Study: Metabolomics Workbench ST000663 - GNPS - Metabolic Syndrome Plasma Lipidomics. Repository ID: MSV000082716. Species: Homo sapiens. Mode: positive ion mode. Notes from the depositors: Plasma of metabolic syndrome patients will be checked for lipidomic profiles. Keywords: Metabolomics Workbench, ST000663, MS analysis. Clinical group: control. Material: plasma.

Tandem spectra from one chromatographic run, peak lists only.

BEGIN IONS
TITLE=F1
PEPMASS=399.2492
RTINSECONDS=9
98.9754 7
180.9771 7
199.0729 22
213.0564 8
214.9548 10
233.0039 6
256.9616 22
274.9786 16
287.1157 9
299.1584 34
338.9675 58
338.9987 6
356.9762 18
399.2473 100
END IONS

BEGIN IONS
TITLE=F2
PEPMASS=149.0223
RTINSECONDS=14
51.0271 3
65.0366 100
77.0335 12
80.0210 9
93.0281 38
103.0549 5
105.0244 4
111.0377 6
112.9177 19
121.0201 99
130.8784 8
130.9258 8
131.0432 8
END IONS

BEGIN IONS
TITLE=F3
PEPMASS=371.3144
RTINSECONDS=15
59.0624 73
129.0543 38
166.9507 30
241.0025 34
267.0000 21
268.2648 67
268.9740 100
269.0336 19
292.8617 20
298.9856 30
311.0233 31
326.0027 37
354.2160 27
354.3318 33
END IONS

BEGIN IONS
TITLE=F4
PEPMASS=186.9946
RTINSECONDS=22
80.9495 4
104.9926 100
112.8956 21
186.9952 26
END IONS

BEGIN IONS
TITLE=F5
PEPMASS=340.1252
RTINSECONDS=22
114.8913 13
176.0076 20
176.0656 18
183.0069 9
241.9840 6
257.8487 10
258.0017 20
258.1031 6
279.1047 26
296.1186 7
322.1156 22
323.1019 66
323.1187 29
340.1284 100
END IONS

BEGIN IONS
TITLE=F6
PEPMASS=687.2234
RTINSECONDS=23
112.8977 15
136.9397 17
260.9275 14
276.9012 33
292.8768 15
424.9417 16
440.9077 19
483.1389 26
490.8285 13
506.9431 19
522.9135 47
588.8027 21
604.9103 14
687.2189 100
END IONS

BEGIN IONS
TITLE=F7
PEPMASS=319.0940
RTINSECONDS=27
94.9302 3
136.9398 35
138.9379 64
192.9083 2
218.9422 14
220.9404 30
234.9183 3
236.9156 15
256.1039 2
259.0053 2
274.9099 6
301.1324 3
302.1133 2
319.0954 100
END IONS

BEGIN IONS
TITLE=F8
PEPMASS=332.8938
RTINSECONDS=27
136.9402 100
234.9171 69
332.8916 19
END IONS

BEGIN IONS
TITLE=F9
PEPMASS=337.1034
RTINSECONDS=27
96.9215 10
112.8957 3
114.8949 5
136.9389 8
138.9377 11
140.9365 5
236.9191 5
238.9126 12
239.0026 7
254.8564 5
254.8880 2
254.9015 2
278.9542 2
337.1042 100
END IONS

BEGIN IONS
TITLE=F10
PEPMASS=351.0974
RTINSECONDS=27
104.9926 17
112.8940 25
136.9418 4
186.9955 59
187.0824 8
252.9214 5
268.9980 100
269.1164 7
291.0809 7
351.0967 98
END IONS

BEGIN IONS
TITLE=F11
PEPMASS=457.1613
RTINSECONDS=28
112.8962 63
136.9415 27
202.9738 2
218.9434 13
260.9327 18
276.8965 24
277.0482 5
292.8730 100
293.0048 3
316.9281 6
359.1047 9
375.0137 25
375.1313 3
END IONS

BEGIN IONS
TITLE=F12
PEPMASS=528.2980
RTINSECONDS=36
107.0940 2
114.0663 4
114.0941 11
119.0862 55
135.0772 21
281.1284 3
281.1425 6
405.9606 9
415.2084 100
415.2348 9
454.1672 15
468.1243 7
END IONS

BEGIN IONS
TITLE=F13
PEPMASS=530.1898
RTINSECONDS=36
116.1432 2
279.1194 4
295.1117 7
324.0812 2
341.1138 46
342.1010 12
409.1321 6
454.1667 2
494.1774 2
512.2000 5
530.1926 100
END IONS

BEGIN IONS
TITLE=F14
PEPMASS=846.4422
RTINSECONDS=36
119.0859 13
135.0805 5
281.1385 10
295.1168 3
397.2001 3
415.2101 100
432.2365 43
846.4382 15
END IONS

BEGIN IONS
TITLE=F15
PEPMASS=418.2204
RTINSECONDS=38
91.0525 3
117.0692 3
119.0487 6
119.0862 76
120.0896 60
121.0920 17
122.0957 3
135.0799 10
136.0846 5
274.9807 4
383.1512 8
401.1792 4
401.1996 4
418.2187 100
END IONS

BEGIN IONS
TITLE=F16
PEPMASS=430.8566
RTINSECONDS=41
69.0367 7
119.0857 100
133.0635 28
133.0766 12
135.0783 28
171.1137 11
215.1122 9
216.1245 18
279.1212 12
395.1827 67
395.3138 28
413.1958 68
413.3292 12
415.2119 84
END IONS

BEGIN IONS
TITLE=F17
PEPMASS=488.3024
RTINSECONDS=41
74.0980 35
102.1318 3
119.0868 11
173.0929 2
389.3403 3
415.2058 8
415.2231 4
428.0162 6
435.3292 1
453.3658 1
471.1878 3
488.3004 100
END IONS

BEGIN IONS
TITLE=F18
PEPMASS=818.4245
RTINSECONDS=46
119.0853 10
135.0800 3
281.1380 7
331.1302 14
387.1909 100
404.2207 20
415.2100 97
432.2392 37
801.3896 2
818.4227 37
END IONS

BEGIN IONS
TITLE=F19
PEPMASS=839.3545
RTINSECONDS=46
425.1466 17
453.1662 100
839.3516 15
END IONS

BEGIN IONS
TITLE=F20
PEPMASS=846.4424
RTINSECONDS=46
119.0860 10
135.0805 3
281.1385 7
415.2108 100
432.2378 32
846.4400 11
END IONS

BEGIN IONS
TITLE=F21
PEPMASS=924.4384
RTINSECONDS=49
387.1945 2
395.0994 3
415.2092 7
432.2383 2
433.1486 3
451.1646 32
493.2109 100
509.1931 4
510.2377 50
924.4366 12
END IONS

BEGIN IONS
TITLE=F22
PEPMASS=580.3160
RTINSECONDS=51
88.1132 14
119.0879 1
415.2126 2
451.1671 17
476.1628 1
520.1885 13
563.2490 7
580.3162 100
END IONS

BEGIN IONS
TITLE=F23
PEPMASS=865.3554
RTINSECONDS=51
437.1909 4
451.1517 49
451.2065 14
451.7178 4
453.1688 100
467.1866 2
865.3563 9
END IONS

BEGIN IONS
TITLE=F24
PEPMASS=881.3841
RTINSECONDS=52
438.1952 2
453.1653 21
467.1838 100
469.1716 3
485.1512 4
881.3897 12
END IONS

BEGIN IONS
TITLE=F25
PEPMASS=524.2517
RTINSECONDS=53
175.0158 2
321.0306 2
331.1297 18
377.0900 9
387.1921 11
395.1020 22
433.1506 11
451.1649 100
507.2261 5
524.2543 6
END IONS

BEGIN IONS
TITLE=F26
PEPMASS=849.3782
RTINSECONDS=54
415.2084 5
416.2173 7
417.2179 7
418.2195 3
435.1612 100
435.2396 3
437.1941 61
453.1661 11
849.3871 25
END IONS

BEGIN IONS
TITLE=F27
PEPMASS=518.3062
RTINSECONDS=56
107.0831 3
119.0843 53
133.0628 3
135.0804 15
165.0755 7
184.0734 80
279.1253 4
281.1400 14
405.0162 4
415.2103 100
465.2915 4
477.1132 4
483.3155 4
501.2838 75
END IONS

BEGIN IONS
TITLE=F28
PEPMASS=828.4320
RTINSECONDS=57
119.0858 23
135.0807 3
247.1333 4
263.1264 14
281.1364 5
397.2000 97
399.2174 4
414.2271 100
415.2087 48
427.2227 3
432.2375 22
438.1949 3
460.2649 4
828.4326 24
END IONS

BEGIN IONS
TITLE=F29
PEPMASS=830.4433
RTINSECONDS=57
119.0843 18
175.0589 7
235.1457 5
281.1424 7
397.2012 9
398.1986 7
399.2159 52
415.2118 100
416.2102 12
416.2440 35
432.2387 38
438.2003 9
488.2601 7
830.4379 12
END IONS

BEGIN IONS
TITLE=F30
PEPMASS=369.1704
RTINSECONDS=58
133.0655 54
145.1024 40
173.0956 100
193.0649 22
194.0678 36
203.0879 21
219.1019 49
234.0732 19
260.0818 34
277.0880 18
278.0897 61
296.1162 22
313.1235 33
352.1609 24
END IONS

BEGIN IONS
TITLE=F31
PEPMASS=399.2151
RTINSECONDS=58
57.0741 3
91.0582 5
101.0948 5
119.0857 100
135.0840 5
199.0713 9
214.9541 6
235.1476 37
253.1585 7
256.9610 12
274.9764 6
299.1646 9
338.9648 35
343.1234 8
END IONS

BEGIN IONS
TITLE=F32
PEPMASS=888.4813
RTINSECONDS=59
119.0863 26
261.1147 36
263.1268 32
277.1165 7
397.2065 8
415.2116 47
432.2451 14
439.2485 98
457.2612 56
473.2656 6
473.3699 11
474.1283 21
474.2855 100
888.4915 61
END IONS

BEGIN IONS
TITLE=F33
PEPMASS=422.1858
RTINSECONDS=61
147.1149 4
175.0121 7
241.9867 6
293.0341 19
349.0965 100
349.1229 5
405.1556 67
405.1876 7
END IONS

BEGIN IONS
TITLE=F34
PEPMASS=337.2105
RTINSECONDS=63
59.0619 3
133.0645 29
142.0790 3
157.0076 6
157.0987 3
159.1204 14
167.1408 3
214.9455 3
216.9517 9
217.0456 8
256.9612 3
277.0113 6
279.0881 3
337.2109 100
END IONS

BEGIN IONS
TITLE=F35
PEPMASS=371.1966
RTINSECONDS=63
59.0649 24
119.0835 13
129.0542 7
133.0671 11
145.1053 17
157.0933 6
175.0156 27
185.1419 9
221.1600 18
259.0715 29
311.2007 11
315.1349 98
354.2196 27
371.1985 100
END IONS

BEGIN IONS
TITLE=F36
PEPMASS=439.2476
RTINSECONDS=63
91.0576 3
104.0706 3
111.0477 6
119.0864 100
133.0649 16
214.9559 16
256.9621 11
261.1094 37
272.9100 2
275.0182 4
287.2517 9
319.1488 12
439.2487 55
END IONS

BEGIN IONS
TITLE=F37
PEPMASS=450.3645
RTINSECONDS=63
117.0699 3
119.0855 52
135.0822 8
299.1080 8
349.0955 6
397.3148 5
432.3062 3
432.3356 6
433.1764 100
END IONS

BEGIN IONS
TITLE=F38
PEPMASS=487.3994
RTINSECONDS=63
184.0729 17
281.2413 24
281.2544 21
300.2574 14
357.1200 31
382.9908 24
402.1456 33
416.3441 51
434.3562 100
452.3435 79
470.1891 72
470.2558 27
470.2864 27
487.4050 82
END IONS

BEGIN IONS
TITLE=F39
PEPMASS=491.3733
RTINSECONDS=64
59.0626 43
323.2743 72
371.2137 100
403.3550 32
418.2130 16
431.2343 17
432.2279 25
437.3431 83
473.3561 52
473.3733 52
473.3996 35
END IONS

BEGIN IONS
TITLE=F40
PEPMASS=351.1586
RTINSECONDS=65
133.0271 5
133.0654 6
165.0645 7
193.0633 62
203.0898 8
215.0851 6
218.0698 6
221.0976 13
231.0820 27
233.0556 22
259.0728 24
277.0865 100
351.1535 5
351.1619 19
END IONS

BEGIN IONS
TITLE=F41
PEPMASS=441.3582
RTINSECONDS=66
119.0875 82
133.0707 23
172.9450 63
214.9548 7
256.9928 16
260.9503 25
261.8893 33
318.9169 36
321.2120 18
377.3496 79
381.1205 10
381.1954 40
387.3173 100
END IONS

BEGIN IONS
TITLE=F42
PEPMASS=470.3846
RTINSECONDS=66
184.0702 11
185.0747 11
273.2586 10
291.2626 16
371.3328 14
389.3407 100
399.3280 32
417.3346 62
435.3418 77
435.3607 15
452.3090 11
453.2264 9
453.3621 70
470.3844 26
END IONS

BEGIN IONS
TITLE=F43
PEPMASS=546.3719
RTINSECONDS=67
89.0580 15
119.0833 9
121.0618 7
133.0877 20
184.0744 29
186.0766 8
221.1348 11
291.2289 13
466.3997 9
467.3314 7
511.3499 7
529.3730 29
537.8594 48
546.3716 100
END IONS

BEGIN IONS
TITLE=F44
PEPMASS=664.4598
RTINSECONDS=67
133.0876 4
177.1093 6
184.0738 4
233.1844 2
275.2336 6
277.2137 6
386.2305 3
604.2588 4
647.2480 3
647.2983 8
647.4219 9
647.4401 3
647.4581 9
664.4615 100
END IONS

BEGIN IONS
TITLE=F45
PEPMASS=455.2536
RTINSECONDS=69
59.0634 53
59.0767 10
215.0881 4
455.2469 100
END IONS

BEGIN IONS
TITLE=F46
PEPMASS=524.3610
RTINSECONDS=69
89.0605 15
177.1124 13
247.2022 10
331.1407 10
339.2827 26
387.1902 13
395.0906 30
397.2937 8
433.1488 11
433.1759 8
451.1617 56
452.7743 9
515.8427 61
524.3605 100
END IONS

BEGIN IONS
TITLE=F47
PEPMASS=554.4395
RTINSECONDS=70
279.2326 16
293.2527 8
373.2873 9
389.3341 17
391.2860 14
465.3752 11
481.1772 9
483.3836 21
495.1753 18
501.3931 58
519.4014 100
537.1921 8
537.4174 46
554.4384 18
END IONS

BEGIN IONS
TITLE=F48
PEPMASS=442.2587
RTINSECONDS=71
69.0340 4
83.0528 4
119.0842 13
133.0638 10
135.0812 10
171.1134 5
199.1045 4
199.1189 3
207.1027 8
263.1300 71
291.1373 3
291.1521 10
397.2043 100
442.2528 59
END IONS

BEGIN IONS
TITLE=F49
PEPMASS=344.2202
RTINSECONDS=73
57.0354 3
91.0549 5
103.0402 13
117.0691 3
119.0854 100
133.0682 4
177.1101 2
207.1024 9
253.1553 3
327.0788 42
327.1988 23
344.2238 12
END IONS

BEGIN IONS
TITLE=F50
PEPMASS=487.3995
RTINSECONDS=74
57.0749 9
153.1261 5
281.2401 62
301.2461 28
406.3736 41
406.3821 16
416.3030 33
416.3635 100
434.3524 26
434.3752 47
470.4042 18
487.4028 18
END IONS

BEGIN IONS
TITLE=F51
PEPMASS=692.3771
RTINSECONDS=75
57.0716 3
119.0849 5
135.0840 2
149.0242 41
184.0729 3
199.1149 4
205.0867 31
207.0959 6
263.1265 15
279.1585 88
397.2009 100
414.2238 10
692.3698 3
END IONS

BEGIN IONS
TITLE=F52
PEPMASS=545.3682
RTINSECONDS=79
86.0975 4
104.1076 18
105.1109 5
124.9997 6
184.0736 100
185.0759 24
258.1106 3
527.3314 44
543.5936 3
END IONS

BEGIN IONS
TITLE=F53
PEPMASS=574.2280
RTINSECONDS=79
125.0014 3
135.0206 7
147.0209 3
159.0164 3
176.0127 19
184.0753 3
185.0684 4
204.0419 19
304.0879 4
353.1877 3
368.0657 36
368.0886 3
572.3881 6
574.2292 100
END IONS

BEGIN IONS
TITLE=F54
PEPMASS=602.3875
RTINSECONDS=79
104.1079 7
184.0742 10
486.2873 3
526.3151 2
526.3326 2
544.3384 100
602.3871 4
END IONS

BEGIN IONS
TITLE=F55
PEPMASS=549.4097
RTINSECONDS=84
86.0981 3
124.9998 4
184.0727 100
185.0762 26
248.2081 3
292.2370 4
293.2422 3
404.2357 2
405.2383 4
406.2419 4
490.2847 3
531.3791 7
532.3826 49
549.4074 98
END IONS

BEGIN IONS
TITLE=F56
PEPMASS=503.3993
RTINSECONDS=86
89.0599 6
121.0647 6
133.0855 8
165.0900 6
209.1176 4
247.2057 4
248.2090 7
291.2309 6
292.2339 13
359.2068 13
360.2098 28
362.2770 6
485.3468 4
486.3500 100
END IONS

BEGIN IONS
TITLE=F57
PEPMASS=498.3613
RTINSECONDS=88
86.0972 4
125.0002 5
184.0727 100
185.0754 45
186.0770 36
480.3314 7
END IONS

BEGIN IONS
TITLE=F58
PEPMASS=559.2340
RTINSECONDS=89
215.1427 3
223.0512 7
271.2042 4
279.1139 4
297.1239 5
335.1745 4
353.1868 4
430.0795 7
440.0992 2
486.1411 20
542.2048 100
559.2318 12
END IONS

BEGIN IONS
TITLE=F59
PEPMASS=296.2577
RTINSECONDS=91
81.0703 2
87.0458 2
88.0739 6
121.0292 8
131.0832 3
149.0218 100
166.0116 16
167.0306 7
184.0180 20
279.1660 31
279.2311 6
END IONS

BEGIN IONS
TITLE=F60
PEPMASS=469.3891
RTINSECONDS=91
135.1155 5
263.2376 5
291.2321 20
309.2409 5
349.3457 10
367.3605 13
391.3542 7
397.3496 11
405.3730 8
409.3671 5
415.3560 100
433.3671 84
451.3810 17
469.3858 92
END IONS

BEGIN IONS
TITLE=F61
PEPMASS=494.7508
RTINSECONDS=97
147.0188 11
165.0266 4
165.0334 12
183.0461 34
184.0728 26
215.0837 9
229.0023 82
379.1016 23
379.1118 12
435.1530 16
435.1712 100
459.3408 10
476.3757 14
477.2190 72
END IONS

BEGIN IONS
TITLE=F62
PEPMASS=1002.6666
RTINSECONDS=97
104.1079 1
184.0701 1
459.2453 2
478.3369 1
496.3422 6
510.3474 2
518.3204 4
534.2991 2
616.3051 1
754.9816 1
991.6747 13
1002.6550 100
END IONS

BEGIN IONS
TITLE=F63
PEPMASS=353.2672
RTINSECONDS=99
203.1469 5
227.1316 8
293.1791 100
311.1916 35
END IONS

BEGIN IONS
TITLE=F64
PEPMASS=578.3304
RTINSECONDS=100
104.1075 12
221.0085 2
237.0033 2
266.0614 3
459.2464 5
462.2822 5
478.3334 6
480.2944 4
518.3187 17
519.2536 4
526.3096 5
560.3278 3
561.2903 2
578.3285 100
END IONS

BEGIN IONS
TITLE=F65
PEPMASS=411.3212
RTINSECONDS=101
59.0622 100
115.0759 2
133.0995 18
149.0218 33
149.0973 14
150.0288 24
167.0371 3
293.1798 85
311.1876 27
394.2298 46
411.3269 90
END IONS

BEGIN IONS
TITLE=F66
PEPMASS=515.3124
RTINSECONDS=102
104.1072 13
162.9437 2
240.0998 2
313.2718 5
316.9450 2
419.1857 4
419.2511 2
431.1876 5
449.1953 2
475.2173 2
478.2619 5
478.3290 17
485.7778 8
515.3116 100
END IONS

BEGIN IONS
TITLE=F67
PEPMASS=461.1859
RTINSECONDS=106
119.1057 2
147.1176 2
244.9935 16
279.1118 18
299.2032 21
321.0262 4
335.1829 11
341.2004 15
343.1909 13
359.2208 4
377.1013 48
433.1584 75
461.1857 100
END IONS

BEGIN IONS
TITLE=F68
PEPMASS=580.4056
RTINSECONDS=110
104.1075 4
184.0730 14
504.3435 6
522.3543 100
539.1362 3
580.4021 12
END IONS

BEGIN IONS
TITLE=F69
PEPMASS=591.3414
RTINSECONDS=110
59.0670 6
89.0626 1
435.1602 18
436.1684 15
531.3332 11
573.3997 3
573.4572 8
591.3487 100
END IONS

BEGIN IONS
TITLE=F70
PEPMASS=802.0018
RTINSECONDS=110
104.1072 4
184.0751 2
339.2933 2
457.2207 1
497.3510 1
501.2341 3
504.3417 4
522.3519 8
523.3507 4
541.3298 25
541.8355 1
799.4128 3
802.0012 100
END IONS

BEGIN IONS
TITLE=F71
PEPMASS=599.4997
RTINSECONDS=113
319.1946 100
337.2046 24
END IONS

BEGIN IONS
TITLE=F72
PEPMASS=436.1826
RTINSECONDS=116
82.9881 9
117.0111 17
147.0229 24
148.0204 6
159.0187 17
165.0334 25
166.0331 7
183.0420 34
184.0445 4
229.0025 100
229.9963 6
230.0072 34
380.1140 10
418.1653 11
END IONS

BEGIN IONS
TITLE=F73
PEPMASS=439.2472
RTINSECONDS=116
107.0856 3
119.0861 4
133.0652 4
135.0807 7
159.1168 3
161.1328 3
199.1133 2
207.1011 6
263.1253 7
305.1702 3
319.1938 100
337.2040 19
379.2146 15
439.2461 54
END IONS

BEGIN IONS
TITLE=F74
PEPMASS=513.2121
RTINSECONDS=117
184.0755 2
393.1803 2
457.1507 100
513.2122 33
END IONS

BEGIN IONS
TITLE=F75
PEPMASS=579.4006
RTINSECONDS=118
59.0612 3
59.0714 2
88.1140 17
89.1140 4
183.0415 4
184.0721 3
245.2212 1
259.2104 3
355.1916 2
355.2200 8
436.1710 5
450.1458 2
480.3553 2
579.3972 100
END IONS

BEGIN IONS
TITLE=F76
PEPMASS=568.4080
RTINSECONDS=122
184.0738 12
492.3449 6
510.3548 100
568.4088 13
END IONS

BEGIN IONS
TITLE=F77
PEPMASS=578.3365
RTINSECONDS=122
88.1129 29
326.9628 4
388.9762 5
406.9904 3
435.1661 17
498.3849 3
518.2586 3
518.3688 3
529.3224 11
529.3392 4
533.2836 4
560.4656 3
561.2792 12
578.3383 100
END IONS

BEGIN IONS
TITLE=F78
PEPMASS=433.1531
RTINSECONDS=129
57.0725 2
147.1149 7
159.0775 4
213.1716 2
215.1446 9
223.0519 17
244.9956 6
271.2050 9
279.1150 11
297.1227 2
321.0282 23
335.1802 20
377.0912 37
433.1558 100
END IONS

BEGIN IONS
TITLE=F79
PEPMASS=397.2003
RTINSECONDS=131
57.0713 3
119.0859 100
133.0676 4
133.0798 6
135.0780 12
150.0228 13
171.0988 4
199.1111 5
199.1211 2
234.9124 8
263.1163 3
295.1948 6
296.1996 6
380.2198 31
END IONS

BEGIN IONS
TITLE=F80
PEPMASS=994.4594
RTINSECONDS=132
321.0225 4
377.0952 21
433.1524 46
489.2177 100
506.2461 35
546.3443 2
553.2587 2
865.2952 12
921.3442 6
921.3704 6
921.3945 4
934.6085 4
977.4260 12
994.4446 31
END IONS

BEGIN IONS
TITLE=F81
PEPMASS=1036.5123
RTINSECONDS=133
119.0848 4
263.1276 2
397.1990 6
411.1806 3
531.2729 100
548.3000 38
1036.5125 29
END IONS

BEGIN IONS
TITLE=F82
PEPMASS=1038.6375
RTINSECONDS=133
119.0863 5
397.1989 5
398.2066 9
413.1875 5
508.3774 46
531.2723 48
532.2772 100
533.2782 85
546.3438 5
546.3649 7
548.3029 24
549.3043 36
550.3098 28
1038.6375 7
END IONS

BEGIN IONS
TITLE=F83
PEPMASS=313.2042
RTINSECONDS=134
91.0546 12
149.0244 14
205.0871 5
295.1960 100
313.2067 46
END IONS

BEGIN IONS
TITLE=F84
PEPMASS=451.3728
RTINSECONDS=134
59.0669 7
295.1933 48
313.2086 23
355.2535 5
377.1120 3
391.1331 13
392.2862 3
415.3384 9
415.3557 15
421.2701 3
433.3010 3
434.1580 100
END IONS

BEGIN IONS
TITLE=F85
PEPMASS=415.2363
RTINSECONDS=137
119.0882 3
295.1954 100
295.2410 2
303.0880 2
313.2043 41
331.2101 6
355.2136 23
373.2268 12
415.2414 3
END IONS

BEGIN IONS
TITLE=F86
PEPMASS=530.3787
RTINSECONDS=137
104.1068 1
285.2781 1
341.3052 13
347.3117 4
427.2739 1
471.3057 34
489.3238 1
528.6873 1
530.3799 100
END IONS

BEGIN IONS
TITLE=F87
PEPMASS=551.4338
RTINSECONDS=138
119.0865 38
120.0872 20
133.0662 11
134.0688 8
184.0746 11
237.1625 23
238.1674 30
295.1956 79
297.1377 14
310.1397 9
313.2065 35
491.3307 7
534.2914 100
551.4376 74
END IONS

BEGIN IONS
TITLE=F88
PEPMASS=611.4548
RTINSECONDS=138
279.2328 14
280.2348 13
295.1954 100
313.2048 42
355.2144 8
373.2305 6
404.3661 8
524.3735 27
551.4368 87
558.4612 27
569.4506 13
575.4678 6
576.4695 51
594.4844 40
END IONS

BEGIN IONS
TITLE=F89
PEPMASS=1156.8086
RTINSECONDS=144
503.2562 2
524.3705 11
525.3716 2
546.3537 6
562.3282 66
563.3275 1
564.3387 2
1156.8080 100
END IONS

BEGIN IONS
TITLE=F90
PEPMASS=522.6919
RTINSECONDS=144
86.1022 7
104.1053 15
124.9988 3
166.0614 6
184.0719 100
458.3932 8
459.2231 10
468.3808 5
504.3339 8
504.3502 23
504.4206 25
END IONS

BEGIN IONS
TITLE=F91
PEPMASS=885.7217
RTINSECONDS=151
321.2108 39
339.2207 13
603.4644 100
885.7174 21
END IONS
